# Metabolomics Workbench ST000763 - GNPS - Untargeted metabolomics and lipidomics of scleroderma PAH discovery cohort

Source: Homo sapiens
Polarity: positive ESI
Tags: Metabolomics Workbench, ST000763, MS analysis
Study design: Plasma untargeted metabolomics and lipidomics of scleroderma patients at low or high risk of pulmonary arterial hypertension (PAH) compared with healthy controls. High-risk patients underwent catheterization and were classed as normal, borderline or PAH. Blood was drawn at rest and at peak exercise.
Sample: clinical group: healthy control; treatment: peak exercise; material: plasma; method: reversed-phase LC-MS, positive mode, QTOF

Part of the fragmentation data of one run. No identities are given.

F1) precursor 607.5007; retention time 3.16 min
INTENSE (25-100%) | 323.2241, 607.4935
MODERATE (5-25%) | 165.0897, 431.3890
FAINT (0-5%) | 322.2027, 547.2364, 589.4479, 590.4455, 590.4832

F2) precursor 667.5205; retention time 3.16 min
INTENSE (25-100%) | 667.5161
MODERATE (5-25%) | 309.2100, 323.2261, 607.4918
FAINT (0-5%) | 88.0772, 383.2474, 415.2752

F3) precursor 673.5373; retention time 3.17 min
INTENSE (25-100%) | 329.2422, 673.5303
MODERATE (5-25%) | 367.2802, 389.2609, 613.5055
FAINT (0-5%) | 574.4081

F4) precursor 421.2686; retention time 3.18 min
INTENSE (25-100%) | 113.0006, 169.0254, 321.1458, 338.1992, 339.2010, 421.2738
MODERATE (5-25%) | 100.1143, 309.2130, 314.0079, 326.0455, 337.2002, 344.0627, 380.2205, 403.3502, 404.1556, 404.2350
FAINT (0-5%) | 59.0653, 356.0990

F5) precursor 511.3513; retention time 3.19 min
INTENSE (25-100%) | 511.3526
MODERATE (5-25%) | 59.0625
FAINT (0-5%) | 104.1087, 184.0817, 323.2218, 331.2238, 347.2509, 370.3427, 391.2367, 406.2481, 428.2348, 429.2349, 451.2477, 451.2659, 451.3419, 455.1370, 476.4154, 509.7287

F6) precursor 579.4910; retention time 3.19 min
INTENSE (25-100%) | 561.4857, 579.4948
MODERATE (5-25%) | 135.0844, 184.0737, 300.2056, 480.2933, 519.2535, 519.3112, 525.4559, 543.4808, 561.5114
FAINT (0-5%) | 59.0623, 100.1145, 137.1394, 185.0792, 521.2584, 534.2766, 543.4720

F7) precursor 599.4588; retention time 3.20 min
INTENSE (25-100%) | 219.1746, 220.1781, 221.1806, 599.4625
MODERATE (5-25%) | 582.3821
FAINT (0-5%) | 163.1120, 203.1439, 204.1459, 526.3111, 528.4730, 546.4882, 546.5067, 581.4483, 582.3444, 582.5112, 597.5029

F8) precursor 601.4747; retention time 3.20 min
INTENSE (25-100%) | 601.4776
MODERATE (5-25%) | 481.2139
FAINT (0-5%) | 219.1704, 220.1783, 221.1748, 221.1858, 222.1817, 415.2460, 415.2714, 416.2707, 541.1626, 541.2310, 541.2666, 541.3263, 583.4713, 584.4001, 584.4464, 584.5459

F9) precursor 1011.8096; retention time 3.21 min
INTENSE (25-100%) | 667.5194, 1011.8122
MODERATE (5-25%) | 727.5560, 951.6801
FAINT (0-5%) | 309.2036, 383.2448, 635.4968, 667.5616, 727.5198, 951.6089, 951.7126, 951.7709

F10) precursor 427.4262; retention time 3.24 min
INTENSE (25-100%) | 100.1132, 328.3208, 427.4266
MODERATE (5-25%) | 83.0870, 311.2959, 371.2004
FAINT (0-5%) | 55.0588, 62.0629, 101.1143, 159.0203, 215.0840, 307.2510, 367.3098

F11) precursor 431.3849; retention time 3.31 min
INTENSE (25-100%) | 431.3826
MODERATE (5-25%) | 59.0665, 100.1105, 226.1814, 348.1664, 349.2325, 413.3275
FAINT (0-5%) | 88.1141, 101.1139, 165.0909, 283.0129

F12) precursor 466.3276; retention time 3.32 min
INTENSE (25-100%) | 449.1279, 466.3242
MODERATE (5-25%) | 100.1149, 169.0233, 393.1481, 406.2461, 421.2727, 449.3619
FAINT (0-5%) | 57.0780, 73.0458, 74.1014, 75.1005, 365.2198, 367.1928, 372.3495, 406.2092, 431.3651

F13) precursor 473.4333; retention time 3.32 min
INTENSE (25-100%) | 88.0748, 353.2354, 413.2639, 473.4266
MODERATE (5-25%) | 59.0621, 59.0687, 88.1140, 305.1531, 390.1859, 414.2821
FAINT (0-5%) | 100.1172, 231.0148, 301.1402

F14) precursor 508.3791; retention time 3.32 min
INTENSE (25-100%) | 88.0777, 88.1126
MODERATE (5-25%) | 100.1142, 409.2043, 445.9900
FAINT (0-5%) | 70.0645, 84.0797, 91.0538, 118.1246, 297.2828, 363.2225, 445.3688, 473.3499

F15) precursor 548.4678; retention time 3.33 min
INTENSE (25-100%) | 119.0859, 531.2749, 531.4396, 548.4650
MODERATE (5-25%) | 100.1135, 133.0660, 235.1469, 251.2006, 263.1240, 279.2322, 397.1971, 411.1714, 513.4296
FAINT (0-5%) | 195.1396, 263.1380, 307.1185, 495.4235, 507.2296

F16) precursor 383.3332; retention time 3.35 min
INTENSE (25-100%) | 383.3302
MODERATE (5-25%) | 100.1131, 284.2974, 323.2263
FAINT (0-5%) | 81.0721, 83.0881, 97.1031, 174.9199, 213.0778, 247.2401, 282.1494, 284.1624, 284.1981, 308.2505, 322.9948, 325.3139, 365.3185, 366.2151

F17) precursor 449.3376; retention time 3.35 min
INTENSE (25-100%) | 59.0639, 449.3398
FAINT (0-5%) | 84.0803, 100.1122, 102.1300, 178.9846, 197.0017, 350.1843, 350.3388, 366.2147, 366.2579, 367.2932, 389.2527, 414.3340, 431.3880, 431.4123

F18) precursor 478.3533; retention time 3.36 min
INTENSE (25-100%) | 88.0768, 88.1131, 478.3521
FAINT (0-5%) | 70.0692, 100.1216, 149.0262, 391.3231, 443.3725

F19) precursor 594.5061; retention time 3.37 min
INTENSE (25-100%) | 559.4743, 577.4793, 594.5065
MODERATE (5-25%) | 279.2328, 405.3723, 435.3529, 477.3948, 541.4583, 576.4740
FAINT (0-5%) | 100.1128, 261.2172, 263.2433, 265.2204, 361.3071, 417.3352, 419.3914, 431.3741, 523.4670

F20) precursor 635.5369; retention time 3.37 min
INTENSE (25-100%) | 355.2144, 635.5316
MODERATE (5-25%) | 59.0648, 337.2299, 506.1846, 617.4633
FAINT (0-5%) | 100.1106, 119.0883, 355.2365, 531.3212, 600.3200, 618.3176

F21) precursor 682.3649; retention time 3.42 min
INTENSE (25-100%) | 637.3170, 637.3510, 665.3346, 682.3606
MODERATE (5-25%) | 119.0874, 397.1938, 411.1738, 531.2571, 531.2794, 565.4089, 581.2903
FAINT (0-5%) | 100.1107, 100.1148, 118.1235, 235.1465, 237.1624, 279.1216, 393.0920

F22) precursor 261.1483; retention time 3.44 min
INTENSE (25-100%) | 98.9763, 99.9773, 139.9998, 141.0044, 160.0313, 200.0594, 201.0646, 220.0947
MODERATE (5-25%) | 89.0773, 137.1036, 141.0357, 158.9954, 159.0323, 159.0438, 159.9978, 178.0648, 201.0412, 220.0528

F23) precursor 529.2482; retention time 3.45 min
INTENSE (25-100%) | 256.2625, 529.2448
MODERATE (5-25%) | 113.0967, 335.1810, 417.1618, 417.1883
FAINT (0-5%) | 113.1077

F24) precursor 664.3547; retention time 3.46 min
INTENSE (25-100%) | 664.3536
MODERATE (5-25%) | 100.1131, 565.2395
FAINT (0-5%) | 55.0578, 88.0760, 165.0857, 184.0755, 467.1411, 509.1826, 565.2634, 601.4265, 604.3844, 647.5526

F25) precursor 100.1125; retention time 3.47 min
INTENSE (25-100%) | 55.0581, 83.0878, 100.1143
FAINT (0-5%) | 53.0425

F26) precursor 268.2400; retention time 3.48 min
INTENSE (25-100%) | 143.1538, 152.1091, 209.1615, 251.1816, 268.2404
MODERATE (5-25%) | 59.0521, 98.9849, 108.0819, 124.1157, 125.1086, 126.0977, 142.0588, 149.0252, 185.1371, 223.1150, 223.1466, 251.1282, 251.2023

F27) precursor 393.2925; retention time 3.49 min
INTENSE (25-100%) | 149.0234, 150.0265, 151.0282, 393.2963
MODERATE (5-25%) | 100.1128, 114.1349, 167.0333, 169.0407, 194.9179, 281.1646, 310.1470
FAINT (0-5%) | 57.0726, 71.0893, 113.1348, 168.0408, 262.1562, 272.9466, 280.1505

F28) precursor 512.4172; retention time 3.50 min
INTENSE (25-100%) | 327.2039, 512.4213
MODERATE (5-25%) | 89.0610, 100.1109, 133.0851, 177.1144, 495.3930
FAINT (0-5%) | 59.0557, 88.0778, 109.1056, 143.1515, 169.1953, 283.1766, 459.4613, 477.3870, 495.3384

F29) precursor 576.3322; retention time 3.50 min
INTENSE (25-100%) | 119.0856, 531.2717, 576.3304
MODERATE (5-25%) | 133.0633, 243.0967, 263.1270, 397.2001, 411.1777, 541.4688, 558.4479, 559.4677
FAINT (0-5%) | 133.0887, 279.2347, 307.1125, 383.2850, 389.3336, 413.3459, 541.4145

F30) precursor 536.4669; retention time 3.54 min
INTENSE (25-100%) | 100.1134, 536.4595
MODERATE (5-25%) | 83.0872, 319.2254, 326.9630, 395.3615, 419.3559, 437.3653, 476.3003, 476.3326, 503.1020
FAINT (0-5%) | 146.1555, 281.0475, 449.2623, 449.3700, 478.2027, 483.4206, 519.4509

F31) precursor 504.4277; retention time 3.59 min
INTENSE (25-100%) | 428.3662, 446.3743, 504.4287
MODERATE (5-25%) | 165.0889
FAINT (0-5%) | 59.0619, 88.0757, 88.1117, 100.1118, 133.0645, 164.0869, 319.0935, 323.2241, 324.2334, 337.2234, 353.2031, 391.2881, 421.2198, 502.8366

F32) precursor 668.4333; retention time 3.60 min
INTENSE (25-100%) | 651.3589, 668.4365
MODERATE (5-25%) | 100.1123, 353.1879, 569.3312, 569.3808, 595.2904
FAINT (0-5%) | 83.0835, 119.0847, 219.1747, 297.1251, 485.4091, 539.2133, 569.4130, 571.1169, 608.4094, 609.4180, 627.1559

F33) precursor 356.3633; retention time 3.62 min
INTENSE (25-100%) | 59.0630, 356.3613
MODERATE (5-25%) | 88.1136, 100.1138, 161.0961, 227.1299, 239.1502, 249.1888, 253.1364, 298.3119, 339.2094, 339.2493, 339.3173
FAINT (0-5%) | 59.0832, 60.0874, 255.1434, 271.1819, 338.2420

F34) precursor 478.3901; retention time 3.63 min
INTENSE (25-100%) | 88.0769, 88.1134, 478.3849
FAINT (0-5%) | 70.0679, 391.2843, 460.1888

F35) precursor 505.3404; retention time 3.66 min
INTENSE (25-100%) | 505.3380
MODERATE (5-25%) | 59.0631, 447.3715
FAINT (0-5%) | 84.0808, 100.1099, 100.1163, 127.0862, 145.1025, 177.1140, 188.1499, 337.1996, 422.2038, 429.3579, 429.3822, 445.2242

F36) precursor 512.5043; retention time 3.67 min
INTENSE (25-100%) | 100.1117, 177.0935, 327.2047, 512.5027
MODERATE (5-25%) | 88.1140, 89.0585, 133.0810, 151.1505, 239.1478, 282.2819, 283.1743, 327.1836, 389.3261, 413.2786, 495.3946
FAINT (0-5%) | 89.0686, 133.0944, 309.1912

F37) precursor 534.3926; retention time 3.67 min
INTENSE (25-100%) | 88.1128, 534.3957
MODERATE (5-25%) | 88.0767, 100.1102, 144.1157, 439.1252, 451.2433
FAINT (0-5%) | 70.0681, 115.0989, 323.3748, 397.0180, 397.0433, 427.0856, 433.1508, 439.1038, 517.2094, 517.2230, 532.6458

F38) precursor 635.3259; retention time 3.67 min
INTENSE (25-100%) | 635.3240
MODERATE (5-25%) | 219.1728, 467.1429, 523.2014, 579.2628
FAINT (0-5%) | 163.1113, 215.1423, 223.0490, 241.1907, 271.2057, 279.1112, 297.1229, 335.1721, 353.1845, 361.0902, 361.1043, 411.0689, 417.1557

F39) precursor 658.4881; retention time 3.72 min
INTENSE (25-100%) | 658.4878
MODERATE (5-25%) | 100.1125, 177.0908, 598.4235
FAINT (0-5%) | 89.0602, 133.0654, 133.0880, 317.1830, 318.1823, 459.2575, 459.2790, 473.2584, 559.3278, 567.3785, 597.4108, 622.4233, 641.3665, 641.4003

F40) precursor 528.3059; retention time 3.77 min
INTENSE (25-100%) | 219.1748, 528.3090
MODERATE (5-25%) | 310.1436, 493.3936, 511.3361
FAINT (0-5%) | 100.1133, 133.0644, 185.1518, 203.1419, 227.2021, 229.1407, 339.2868, 377.2686, 468.1718, 511.3640

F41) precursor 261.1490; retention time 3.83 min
INTENSE (25-100%) | 98.9771, 99.9774, 140.0037, 141.0058, 159.0310, 159.9979, 160.0345, 201.0290
MODERATE (5-25%) | 54.9923, 158.9969, 201.0591, 220.0666, 244.1940
FAINT (0-5%) | 55.9917, 134.0232, 219.1209, 220.0506, 226.1864

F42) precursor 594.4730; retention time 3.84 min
INTENSE (25-100%) | 279.2314, 559.4711, 577.4820, 594.4736
MODERATE (5-25%) | 100.1135, 405.3735, 487.0559, 523.4559, 541.4586, 576.4324
FAINT (0-5%) | 137.1357, 243.2073, 263.2386, 277.2086, 457.0123, 497.2843, 513.4711, 558.4695

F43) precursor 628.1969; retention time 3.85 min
INTENSE (25-100%) | 223.0644, 355.0694, 371.1001, 445.1182, 628.1929
MODERATE (5-25%) | 207.0316, 266.9981, 281.0547, 297.0817, 341.0192, 429.0858, 593.1425, 593.1646
FAINT (0-5%) | 73.0495, 147.0635, 241.0708, 389.1108, 611.1712

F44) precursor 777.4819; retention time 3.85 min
INTENSE (25-100%) | 219.1740, 777.4832
MODERATE (5-25%) | 179.1053, 468.2014, 524.2801, 592.2642, 618.1709, 630.3141, 648.3217, 648.3457, 686.3843, 704.3920, 717.4187, 742.4318, 759.4924
FAINT (0-5%) | 717.3679, 742.4626, 760.4785

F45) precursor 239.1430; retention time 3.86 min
INTENSE (25-100%) | 239.1390
MODERATE (5-25%) | 84.0822, 105.0353, 127.0489, 155.0436, 163.0760, 170.0857, 197.0929, 197.1356
FAINT (0-5%) | 110.0269, 120.0858, 123.0793, 128.0357, 152.0733, 154.0828, 154.0990, 155.0905, 180.0981

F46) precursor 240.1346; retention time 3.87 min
INTENSE (25-100%) | 127.0874, 240.1362
MODERATE (5-25%) | 85.0408
FAINT (0-5%) | 106.0425, 114.0270, 139.0870, 149.0232, 155.1152, 157.0951, 158.0141, 164.0812, 180.9763, 182.1267, 195.1219, 198.0882, 198.1549, 223.1133, 223.1635

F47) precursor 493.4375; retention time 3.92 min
INTENSE (25-100%) | 100.1133, 102.1287, 476.2994
MODERATE (5-25%) | 59.0640, 101.1167, 103.0879, 103.1300, 307.1093, 308.1127, 363.1687, 364.1759, 394.2318, 433.1608, 475.3871
FAINT (0-5%) | 392.2282, 394.1943, 394.3274, 420.2242

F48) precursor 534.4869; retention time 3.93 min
INTENSE (25-100%) | 100.1129, 534.4807
MODERATE (5-25%) | 397.0484, 427.0931, 439.1208
FAINT (0-5%) | 83.0869, 88.1141, 143.1509, 409.0765, 411.0966, 433.1583, 435.1892, 435.2686, 436.1700, 447.2657, 517.2892, 517.3789, 517.4080

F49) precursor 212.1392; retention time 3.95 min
INTENSE (25-100%) | 170.0946, 195.1223, 212.1410
MODERATE (5-25%) | 84.0836, 85.0431, 87.0221, 89.0679, 101.1122, 113.0675, 128.0322, 128.0442, 129.1044, 133.0854, 153.1004, 168.1518, 170.1296, 177.1083, 194.1294

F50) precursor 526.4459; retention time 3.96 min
INTENSE (25-100%) | 88.1139
MODERATE (5-25%) | 88.0777, 89.0672, 100.1142, 327.2050, 413.2643, 455.4104, 473.4373, 491.4386
FAINT (0-5%) | 89.0559, 100.1082, 133.0780, 133.0911, 339.3256, 341.1767, 341.2028, 509.4174

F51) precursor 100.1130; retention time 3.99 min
INTENSE (25-100%) | 55.0579, 83.0875, 100.1140
FAINT (0-5%) | 53.0419

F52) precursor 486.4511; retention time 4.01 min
INTENSE (25-100%) | 88.1125, 100.1134, 399.2488
MODERATE (5-25%) | 83.0924, 387.3529, 426.3015
FAINT (0-5%) | 59.0583

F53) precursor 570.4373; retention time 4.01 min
INTENSE (25-100%) | 177.0906, 570.4352
MODERATE (5-25%) | 371.2078
FAINT (0-5%) | 100.1110, 133.0643, 133.0900, 219.2152, 235.1259, 281.2360, 339.1828, 371.2333, 471.2955, 489.4649, 517.4605, 535.4521, 535.4796, 553.4210, 553.4829

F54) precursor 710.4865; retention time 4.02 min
INTENSE (25-100%) | 710.4949
MODERATE (5-25%) | 59.0640, 100.1125, 331.3025, 517.2601, 531.2723, 611.2991, 693.3621
FAINT (0-5%) | 59.0713, 74.1043, 119.0839, 203.1711, 315.3085, 611.3952, 650.3491, 650.3704, 651.2651, 665.3663

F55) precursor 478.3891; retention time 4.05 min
INTENSE (25-100%) | 88.1135, 478.3826
MODERATE (5-25%) | 88.0765
FAINT (0-5%) | 391.2812, 461.3633

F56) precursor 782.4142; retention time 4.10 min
INTENSE (25-100%) | 782.4141
MODERATE (5-25%) | 184.0736
FAINT (0-5%) | 100.1148, 593.5179, 599.5059, 695.3403, 695.3820, 722.3277, 722.3865, 722.4377, 723.4741, 738.3397, 765.3632, 765.4126, 765.5043, 779.9058, 780.1309

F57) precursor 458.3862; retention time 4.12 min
INTENSE (25-100%) | 88.0770, 88.1135, 398.3427
MODERATE (5-25%) | 161.1332, 282.2482, 416.3545, 441.3264, 441.3974
FAINT (0-5%) | 100.1146, 127.0727, 132.1362, 155.1028, 283.2508, 299.2632, 338.2566, 369.3093, 398.3024, 423.3863

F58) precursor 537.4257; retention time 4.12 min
INTENSE (25-100%) | 477.3231, 537.4277
MODERATE (5-25%) | 59.0629, 337.2079, 417.2669, 433.2961
FAINT (0-5%) | 88.1142, 148.0673, 192.1083, 281.0549, 501.4687, 504.1129

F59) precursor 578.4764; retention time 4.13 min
INTENSE (25-100%) | 479.3731, 543.4754, 561.4858
MODERATE (5-25%) | 419.3516, 525.4689
FAINT (0-5%) | 100.1123, 279.2315, 293.2427, 307.2614, 321.2714, 335.2604, 363.3310, 404.2421, 431.3868, 435.3479, 449.3628, 460.2993, 461.3588

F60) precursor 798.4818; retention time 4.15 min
INTENSE (25-100%) | 798.4747
MODERATE (5-25%) | 391.2825, 699.3724
FAINT (0-5%) | 100.1136, 119.0850, 149.0237, 167.0344, 184.0721, 279.1536, 285.1675, 408.3142, 417.2275, 431.2220, 479.1793, 497.2080, 539.2849, 563.2822, 780.5432
